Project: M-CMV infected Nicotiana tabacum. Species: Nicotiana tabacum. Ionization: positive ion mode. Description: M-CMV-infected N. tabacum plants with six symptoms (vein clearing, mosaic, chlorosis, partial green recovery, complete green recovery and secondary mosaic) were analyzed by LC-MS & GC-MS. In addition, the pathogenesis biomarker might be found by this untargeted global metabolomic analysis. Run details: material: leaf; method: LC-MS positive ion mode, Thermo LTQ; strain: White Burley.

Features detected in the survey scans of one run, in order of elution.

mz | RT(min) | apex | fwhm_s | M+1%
573.5 | 1.89 | 1.1e4 | 2 | 60
258.1 | 1.89 | 1.1e4 | 5 | -
368.2 | 1.89 | 9.4e3 | 2 | -
450.1 | 1.90 | 1.1e4 | 4 | -
262.2 | 1.90 | 9.7e3 | 2 | -
339.1 | 1.91 | 2.5e4 | 2 | -
338.2 | 1.91 | 2.1e4 | 2 | -
337.2 | 1.91 | 1.9e4 | 2 | -
556.1 | 1.91 | 1.0e4 | 3 | -
336.1 | 1.91 | 1.0e4 | 2 | -
441.3 | 1.91 | 9.3e3 | 2 | -
444.0 | 1.92 | 5.4e4 | 1 | 28
330.4 | 1.92 | 2.4e4 | 2 | -
297.1 | 1.92 | 1.9e4 | 2 | -
239.0 | 1.92 | 1.7e4 | 2 | -
714.2 | 1.92 | 1.5e4 | 3 | -
430.2 | 1.92 | 1.4e4 | 2 | -
250.1 | 1.92 | 1.3e4 | 2 | -
311.2 | 1.92 | 1.2e4 | 2 | -
353.0 | 1.92 | 1.2e4 | 3 | -
341.2 | 1.92 | 9.4e3 | 3 | -
225.2 | 1.92 | 3.1e4 | 4 | -
443.3 | 1.92 | 1.2e4 | 3 | -
418.2 | 1.92 | 1.0e4 | 2 | -
420.3 | 1.92 | 9.2e3 | 2 | -
419.4 | 1.93 | 1.2e4 | 2 | -
100.0 | 1.94 | 4.0e4 | 2 | -
298.2 | 1.94 | 2.8e4 | 2 | -
270.2 | 1.94 | 1.8e4 | 2 | -
289.2 | 1.94 | 1.7e4 | 3 | -
275.3 | 1.94 | 1.1e4 | 2 | -
449.3 | 1.94 | 1.1e4 | 2 | -
219.2 | 1.95 | 2.1e4 | 2 | -
221.0 | 1.95 | 1.7e4 | 2 | -
408.1 | 1.95 | 1.6e4 | 4 | -
237.2 | 1.95 | 9.9e3 | 4 | -
105.1 | 1.96 | 5.0e4 | 3 | -
284.1 | 1.96 | 2.4e4 | 4 | -
388.2 | 1.96 | 1.4e4 | 3 | -
154.1 | 1.96 | 1.0e4 | 4 | -
361.3 | 1.97 | 1.6e4 | 1 | -
399.4 | 1.97 | 1.2e4 | 4 | -
260.2 | 1.97 | 1.2e4 | 2 | -
374.1 | 1.97 | 2.3e4 | 2 | -
228.1 | 1.97 | 1.2e4 | 5 | -
256.2 | 1.97 | 1.1e4 | 15 | -
512.2 | 1.97 | 9.5e3 | 4 | 51
206.1 | 1.98 | 3.3e4 | 6 | -
385.1 | 1.98 | 2.1e4 | 2 | -
138.1 | 1.98 | 1.9e4 | 2 | -
257.1 | 1.98 | 1.5e4 | 2 | -
296.1 | 1.99 | 9.5e3 | 4 | -
203.2 | 2.01 | 3.6e4 | 2 | -
386.2 | 2.02 | 1.4e4 | 3 | -
328.2 | 2.02 | 9.8e3 | 2 | -
347.4 | 2.03 | 4.8e4 | 2 | -
353.3 | 2.03 | 2.3e4 | 2 | -
473.1 | 2.03 | 2.1e4 | 2 | -
182.1 | 2.03 | 4.0e4 | 5 | -
178.1 | 2.03 | 2.2e4 | 6 | -
449.3 | 2.03 | 1.7e4 | 2 | 28
189.1 | 2.03 | 1.6e4 | 5 | -
309.3 | 2.03 | 1.5e4 | 3 | -
226.2 | 2.03 | 1.1e4 | 10 | -
217.1 | 2.04 | 2.7e4 | 3 | -
211.3 | 2.04 | 2.2e4 | 2 | -
121.0 | 2.04 | 1.1e4 | 38 | -
233.2 | 2.04 | 9.3e3 | 5 | -
306.2 | 2.05 | 1.2e4 | 3 | -
140.1 | 2.06 | 2.0e4 | 2 | -
268.2 | 2.06 | 9.9e3 | 3 | -
188.1 | 2.06 | 2.5e4 | 4 | -
346.3 | 2.06 | 1.4e4 | 2 | -
261.3 | 2.07 | 9.6e3 | 3 | -
92.0 | 2.08 | 1.0e4 | 18 | -
218.1 | 2.09 | 3.9e4 | 2 | -
265.2 | 2.09 | 4.3e4 | 2 | 28
462.1 | 2.09 | 1.9e4 | 2 | 42
128.1 | 2.09 | 1.6e4 | 2 | -
293.2 | 2.09 | 9.8e3 | 2 | -
385.1 | 2.10 | 3.5e4 | 3 | -
257.1 | 2.10 | 3.2e4 | 2 | -
341.0 | 2.10 | 2.1e4 | 2 | -
460.5 | 2.10 | 1.8e4 | 2 | -
355.2 | 2.10 | 1.8e4 | 2 | 35
319.2 | 2.10 | 1.6e4 | 2 | -
310.2 | 2.10 | 1.5e4 | 3 | -
238.1 | 2.10 | 1.3e4 | 2 | -
264.1 | 2.10 | 8.6e3 | 6 | -
234.1 | 2.11 | 3.2e4 | 3 | -
246.2 | 2.11 | 1.1e4 | 4 | -
288.1 | 2.11 | 9.8e3 | 16 | -
342.1 | 2.11 | 9.0e3 | 2 | -
166.1 | 2.11 | 5.1e4 | 2 | -
347.3 | 2.11 | 1.5e4 | 2 | -
283.2 | 2.11 | 1.2e4 | 2 | -
684.5 | 2.11 | 9.9e3 | 2 | 42
414.1 | 2.11 | 9.6e3 | 2 | -
296.2 | 2.12 | 3.9e4 | 3 | 25
129.1 | 2.12 | 1.5e4 | 16 | -
384.2 | 2.13 | 1.6e4 | 3 | -
282.2 | 2.13 | 1.2e4 | 3 | -
565.5 | 2.13 | 1.1e4 | 2 | 25
295.3 | 2.14 | 1.4e4 | 3 | -
155.1 | 2.14 | 3.9e4 | 2 | -
332.3 | 2.14 | 3.3e4 | 2 | -
247.2 | 2.14 | 1.7e4 | 2 | -
359.1 | 2.14 | 1.2e4 | 2 | -
404.3 | 2.14 | 1.0e4 | 3 | -
337.2 | 2.14 | 9.0e3 | 5 | -
235.1 | 2.15 | 2.4e4 | 4 | -
364.3 | 2.15 | 2.1e4 | 2 | 20
104.0 | 2.15 | 1.1e4 | 20 | -
230.1 | 2.15 | 1.1e4 | 4 | -
352.3 | 2.15 | 1.0e4 | 3 | -
336.2 | 2.15 | 8.6e3 | 3 | -
212.2 | 2.16 | 3.7e4 | 2 | -
409.4 | 2.16 | 1.8e4 | 2 | 34
229.2 | 2.17 | 1.3e4 | 4 | -
190.1 | 2.17 | 1.3e4 | 16 | -
85.1 | 2.17 | 1.9e4 | 17 | -
394.5 | 2.17 | 1.3e4 | 3 | -
386.2 | 2.17 | 9.8e3 | 2 | -
503.6 | 2.17 | 9.3e3 | 2 | -
395.2 | 2.18 | 1.0e4 | 9 | -
165.1 | 2.19 | 1.8e4 | 20 | -
351.5 | 2.19 | 1.1e4 | 5 | -
263.3 | 2.19 | 9.4e3 | 3 | -
231.2 | 2.19 | 1.5e4 | 3 | -
156.1 | 2.19 | 8.6e3 | 3 | -
354.2 | 2.20 | 1.2e4 | 2 | -
526.8 | 2.20 | 1.2e4 | 3 | -
323.2 | 2.20 | 1.1e4 | 4 | -
80.2 | 2.20 | 1.1e4 | 8 | -
158.1 | 2.21 | 4.0e4 | 2 | -
307.3 | 2.21 | 3.3e4 | 4 | 33
483.4 | 2.21 | 1.4e4 | 2 | 48
224.2 | 2.21 | 1.3e4 | 16 | -
245.0 | 2.22 | 2.6e4 | 2 | -
439.2 | 2.22 | 2.0e4 | 2 | -
177.1 | 2.22 | 1.6e4 | 2 | -
340.2 | 2.22 | 1.2e4 | 2 | -
438.4 | 2.22 | 4.2e4 | 2 | -
303.5 | 2.22 | 2.7e4 | 4 | -
160.2 | 2.22 | 1.8e4 | 9 | -
330.1 | 2.23 | 1.8e4 | 2 | -
526.5 | 2.23 | 9.9e3 | 4 | -
290.2 | 2.23 | 9.0e3 | 2 | -
322.6 | 2.23 | 8.8e3 | 3 | -
490.2 | 2.24 | 3.3e4 | 2 | 20
341.0 | 2.24 | 1.5e4 | 3 | -
519.1 | 2.24 | 1.1e4 | 2 | 39
503.5 | 2.24 | 8.7e3 | 2 | -
441.1 | 2.24 | 4.0e4 | 2 | 45
82.9 | 2.24 | 2.9e4 | 2 | -
681.3 | 2.24 | 2.8e4 | 2 | -
682.2 | 2.24 | 2.0e4 | 2 | -
440.3 | 2.24 | 1.7e4 | 3 | -
522.4 | 2.24 | 1.5e4 | 2 | 29
892.4 | 2.24 | 1.3e4 | 1 | -
417.2 | 2.25 | 4.8e4 | 2 | -
515.2 | 2.25 | 4.4e4 | 4 | 54
578.7 | 2.25 | 3.4e4 | 2 | -
514.4 | 2.25 | 1.8e4 | 3 | -
803.2 | 2.25 | 1.8e4 | 1 | -
518.1 | 2.25 | 1.6e4 | 1 | -
328.3 | 2.25 | 1.5e4 | 2 | -
517.3 | 2.25 | 1.5e4 | 3 | -
367.4 | 2.25 | 1.4e4 | 3 | -
684.3 | 2.25 | 1.3e4 | 2 | 44
487.0 | 2.25 | 1.2e4 | 3 | -
889.3 | 2.25 | 9.4e3 | 1 | -
387.1 | 2.26 | 4.6e4 | 2 | -
306.2 | 2.26 | 3.3e4 | 4 | -
616.3 | 2.26 | 2.0e4 | 2 | -
554.2 | 2.26 | 1.9e4 | 1 | -
355.0 | 2.26 | 1.2e4 | 2 | -
414.2 | 2.26 | 2.0e4 | 2 | -
415.2 | 2.26 | 9.4e3 | 2 | -
227.1 | 2.27 | 2.2e4 | 2 | -
264.1 | 2.27 | 9.1e3 | 8 | -
385.3 | 2.28 | 2.3e4 | 3 | -
746.2 | 2.28 | 2.1e4 | 2 | 30
380.3 | 2.28 | 1.4e4 | 2 | -
294.2 | 2.28 | 1.3e4 | 6 | -
319.2 | 2.28 | 1.2e4 | 2 | -
366.1 | 2.28 | 1.1e4 | 4 | -
351.8 | 2.28 | 1.1e4 | 3 | -
293.2 | 2.28 | 9.0e3 | 4 | -
456.2 | 2.28 | 8.8e3 | 2 | -
267.3 | 2.28 | 8.6e3 | 5 | -
338.2 | 2.28 | 1.4e4 | 3 | -
446.3 | 2.28 | 8.6e3 | 4 | -
298.2 | 2.29 | 4.2e4 | 3 | 26
265.2 | 2.29 | 2.2e4 | 2 | -
276.1 | 2.29 | 1.5e4 | 2 | -
536.1 | 2.29 | 1.1e4 | 3 | -
441.8 | 2.30 | 4.9e4 | 3 | -
442.6 | 2.30 | 3.9e4 | 3 | -
284.1 | 2.30 | 3.0e4 | 2 | -
342.2 | 2.30 | 1.6e4 | 2 | -
289.2 | 2.30 | 1.6e4 | 2 | -
433.3 | 2.30 | 1.3e4 | 2 | 31
440.4 | 2.30 | 8.6e3 | 3 | -
882.7 | 2.31 | 1.5e4 | 2 | -
261.2 | 2.31 | 1.2e4 | 2 | -
358.3 | 2.31 | 1.0e4 | 2 | -
356.2 | 2.31 | 1.4e4 | 2 | -
668.3 | 2.31 | 1.1e4 | 3 | -
407.3 | 2.33 | 1.9e4 | 2 | -
297.1 | 2.33 | 1.6e4 | 3 | -
456.2 | 2.33 | 1.3e4 | 2 | 28
550.4 | 2.34 | 3.0e4 | 2 | 26
600.6 | 2.34 | 1.4e4 | 3 | 42
296.0 | 2.34 | 2.1e4 | 5 | -
383.3 | 2.34 | 1.4e4 | 2 | -
329.1 | 2.34 | 1.3e4 | 4 | -
253.2 | 2.34 | 9.9e3 | 5 | -
263.2 | 2.34 | 9.8e3 | 4 | -
252.2 | 2.34 | 9.1e3 | 3 | -
496.7 | 2.34 | 8.9e3 | 4 | -
378.2 | 2.34 | 8.7e3 | 3 | -
352.0 | 2.35 | 2.4e4 | 3 | -
697.3 | 2.35 | 2.2e4 | 1 | 38
473.1 | 2.35 | 2.2e4 | 2 | -
125.1 | 2.35 | 9.8e3 | 67 | -
341.5 | 2.35 | 9.6e3 | 2 | -
231.2 | 2.36 | 5.0e4 | 2 | -
347.3 | 2.36 | 3.1e4 | 2 | 21
312.2 | 2.36 | 2.5e4 | 3 | -
232.1 | 2.36 | 1.7e4 | 3 | -
317.2 | 2.36 | 1.6e4 | 4 | -
386.4 | 2.36 | 1.5e4 | 3 | -
354.2 | 2.36 | 1.2e4 | 3 | -
335.1 | 2.36 | 1.0e4 | 4 | -
313.3 | 2.36 | 9.7e3 | 3 | -
144.1 | 2.37 | 3.9e4 | 2 | -
116.0 | 2.37 | 1.9e4 | 42 | -
334.5 | 2.37 | 1.1e4 | 8 | -
176.1 | 2.37 | 3.2e4 | 2 | -
118.1 | 2.37 | 2.7e4 | 45 | -
268.1 | 2.37 | 1.3e4 | 9 | -
249.1 | 2.37 | 1.0e4 | 13 | -
240.1 | 2.37 | 9.7e3 | 5 | -
519.1 | 2.37 | 9.1e3 | 3 | -
108.0 | 2.37 | 8.8e3 | 25 | -
446.1 | 2.38 | 1.5e4 | 8 | -
300.1 | 2.39 | 3.7e4 | 2 | -
194.1 | 2.39 | 2.5e4 | 6 | -
622.1 | 2.39 | 1.6e4 | 2 | 53
373.4 | 2.39 | 9.3e3 | 2 | -
295.1 | 2.40 | 4.9e4 | 3 | -
152.1 | 2.40 | 4.8e4 | 3 | -
265.2 | 2.40 | 1.6e4 | 4 | -
258.2 | 2.40 | 1.4e4 | 5 | -
540.2 | 2.41 | 8.5e3 | 5 | -
502.2 | 2.42 | 3.3e4 | 2 | -
84.0 | 2.42 | 2.2e4 | 41 | -
390.5 | 2.42 | 1.0e4 | 7 | -
340.3 | 2.42 | 2.9e4 | 2 | -
353.1 | 2.42 | 2.0e4 | 2 | -
260.2 | 2.42 | 9.0e3 | 4 | -
385.5 | 2.42 | 8.9e3 | 3 | -
583.7 | 2.43 | 4.0e4 | 4 | 30
292.5 | 2.43 | 3.9e4 | 4 | -
351.3 | 2.43 | 9.7e3 | 3 | -
416.3 | 2.43 | 9.0e3 | 1 | -
374.1 | 2.45 | 1.5e4 | 3 | -
129.1 | 2.45 | 1.5e4 | 19 | -
374.2 | 2.45 | 1.2e4 | 5 | -
112.1 | 2.45 | 9.7e3 | 2 | -
189.2 | 2.46 | 2.3e4 | 2 | -
308.1 | 2.46 | 2.1e4 | 2 | -
85.0 | 2.46 | 2.0e4 | 24 | -
263.2 | 2.46 | 1.0e4 | 4 | -
272.2 | 2.47 | 2.6e4 | 2 | 27
359.3 | 2.47 | 1.2e4 | 2 | -
242.2 | 2.47 | 1.1e4 | 2 | -
362.3 | 2.47 | 9.7e3 | 4 | -
372.1 | 2.48 | 2.8e4 | 2 | -
381.3 | 2.48 | 9.7e3 | 2 | -
262.3 | 2.49 | 2.2e4 | 2 | -
330.3 | 2.49 | 1.9e4 | 2 | -
604.2 | 2.49 | 1.3e4 | 3 | 62
403.3 | 2.49 | 1.1e4 | 4 | -
496.6 | 2.49 | 2.0e4 | 3 | -
497.5 | 2.49 | 1.2e4 | 2 | -
270.3 | 2.49 | 8.7e3 | 4 | -
239.2 | 2.50 | 1.3e4 | 6 | -
294.2 | 2.50 | 1.1e4 | 6 | -
295.0 | 2.51 | 4.5e4 | 4 | -
416.3 | 2.51 | 1.2e4 | 3 | -
244.2 | 2.51 | 1.1e4 | 5 | -
126.1 | 2.51 | 8.9e3 | 18 | -
390.1 | 2.52 | 1.5e4 | 7 | -
387.1 | 2.52 | 1.3e4 | 3 | -
405.4 | 2.52 | 1.2e4 | 5 | -
92.0 | 2.52 | 1.1e4 | 26 | -
113.1 | 2.52 | 9.5e3 | 12 | -
392.1 | 2.52 | 4.8e4 | 2 | 35
146.0 | 2.52 | 2.8e4 | 3 | -
276.1 | 2.52 | 1.7e4 | 3 | -
162.1 | 2.52 | 1.6e4 | 23 | -
388.1 | 2.52 | 1.3e4 | 5 | -
426.1 | 2.52 | 1.2e4 | 4 | 39
353.2 | 2.53 | 1.2e4 | 4 | -
226.2 | 2.53 | 1.1e4 | 20 | -
315.3 | 2.53 | 8.8e3 | 4 | -
258.3 | 2.54 | 3.0e4 | 3 | -
356.2 | 2.54 | 2.2e4 | 2 | -
305.2 | 2.54 | 2.0e4 | 25 | -
281.2 | 2.54 | 1.8e4 | 3 | -
285.2 | 2.54 | 1.6e4 | 3 | -
218.1 | 2.54 | 1.6e4 | 14 | -
370.1 | 2.54 | 8.7e3 | 2 | -
413.3 | 2.55 | 1.8e4 | 2 | -
355.2 | 2.55 | 9.9e3 | 3 | -
314.2 | 2.55 | 9.3e3 | 6 | -
359.4 | 2.55 | 8.7e3 | 3 | -
578.4 | 2.55 | 1.1e4 | 4 | -
667.6 | 2.55 | 1.0e4 | 3 | -
433.3 | 2.55 | 9.6e3 | 2 | -
666.3 | 2.56 | 9.5e3 | 2 | -
637.6 | 2.57 | 9.4e3 | 2 | -
506.3 | 2.57 | 9.3e3 | 2 | -
232.1 | 2.57 | 2.7e4 | 2 | -
303.4 | 2.57 | 1.1e4 | 2 | -
344.1 | 2.58 | 9.6e3 | 2 | -
90.1 | 2.59 | 1.7e4 | 24 | -
389.6 | 2.59 | 9.3e3 | 4 | -
174.1 | 2.60 | 3.0e4 | 3 | -
363.3 | 2.60 | 2.6e4 | 7 | -
290.7 | 2.60 | 2.5e4 | 5 | -
484.0 | 2.60 | 2.4e4 | 6 | 36
224.1 | 2.60 | 1.4e4 | 23 | -
235.2 | 2.60 | 1.2e4 | 7 | -
318.2 | 2.60 | 1.1e4 | 3 | -
80.2 | 2.60 | 1.0e4 | 5 | -
726.0 | 2.60 | 8.5e3 | 8 | -
234.1 | 2.61 | 2.2e4 | 5 | -
381.2 | 2.61 | 2.0e4 | 2 | -
369.1 | 2.61 | 1.1e4 | 2 | -
540.4 | 2.61 | 1.0e4 | 12 | -
417.8 | 2.61 | 1.0e4 | 3 | -
355.2 | 2.61 | 9.2e3 | 3 | -
233.2 | 2.61 | 8.6e3 | 7 | -
199.0 | 2.61 | 5.3e4 | 15 | -
306.3 | 2.61 | 1.8e4 | 2 | -
220.1 | 2.61 | 1.8e4 | 3 | -
252.1 | 2.61 | 1.7e4 | 3 | -
365.3 | 2.61 | 1.4e4 | 4 | -
251.1 | 2.61 | 1.4e4 | 3 | -
236.2 | 2.61 | 1.1e4 | 4 | -
219.1 | 2.62 | 3.8e4 | 2 | -
179.1 | 2.62 | 3.2e4 | 2 | -
227.3 | 2.62 | 3.0e4 | 2 | -
725.4 | 2.62 | 2.3e4 | 5 | -
221.2 | 2.62 | 1.9e4 | 2 | -
794.6 | 2.62 | 1.2e4 | 2 | 54
250.3 | 2.62 | 1.1e4 | 3 | -
461.4 | 2.63 | 2.4e4 | 2 | 37
225.2 | 2.63 | 2.0e4 | 2 | -
140.1 | 2.63 | 1.4e4 | 2 | -
631.2 | 2.63 | 1.3e4 | 3 | -
271.0 | 2.63 | 1.2e4 | 13 | -
456.3 | 2.63 | 1.2e4 | 2 | -
312.2 | 2.63 | 9.3e3 | 6 | -
471.2 | 2.63 | 8.8e3 | 1 | -
289.3 | 2.63 | 1.5e4 | 4 | -
450.3 | 2.63 | 1.2e4 | 2 | -
455.4 | 2.63 | 9.4e3 | 4 | -
284.1 | 2.64 | 4.7e4 | 2 | 31
300.0 | 2.64 | 3.1e4 | 2 | -
365.2 | 2.64 | 2.2e4 | 5 | -
183.1 | 2.64 | 2.0e4 | 9 | -
426.2 | 2.64 | 1.9e4 | 1 | -
469.1 | 2.64 | 1.6e4 | 2 | -
428.2 | 2.64 | 1.4e4 | 2 | -
427.0 | 2.64 | 1.3e4 | 2 | -
437.2 | 2.64 | 1.2e4 | 4 | -
348.1 | 2.64 | 1.1e4 | 2 | -
429.1 | 2.64 | 9.3e3 | 2 | -
293.3 | 2.64 | 8.9e3 | 3 | -
248.2 | 2.64 | 8.6e3 | 2 | -
190.1 | 2.65 | 4.7e4 | 2 | -
436.1 | 2.65 | 1.5e4 | 2 | -
335.9 | 2.65 | 1.4e4 | 2 | -
299.1 | 2.65 | 1.2e4 | 5 | -
259.2 | 2.65 | 1.1e4 | 4 | -
338.2 | 2.65 | 9.4e3 | 4 | -
689.3 | 2.65 | 8.9e3 | 5 | -
439.3 | 2.65 | 5.1e4 | 2 | 33
374.3 | 2.65 | 3.2e4 | 3 | -
352.1 | 2.65 | 2.9e4 | 2 | -
381.3 | 2.65 | 1.8e4 | 3 | -
302.2 | 2.65 | 1.8e4 | 3 | -
253.3 | 2.65 | 1.4e4 | 2 | -
573.9 | 2.65 | 1.4e4 | 2 | -
323.4 | 2.65 | 1.0e4 | 3 | -
577.4 | 2.65 | 1.0e4 | 3 | -
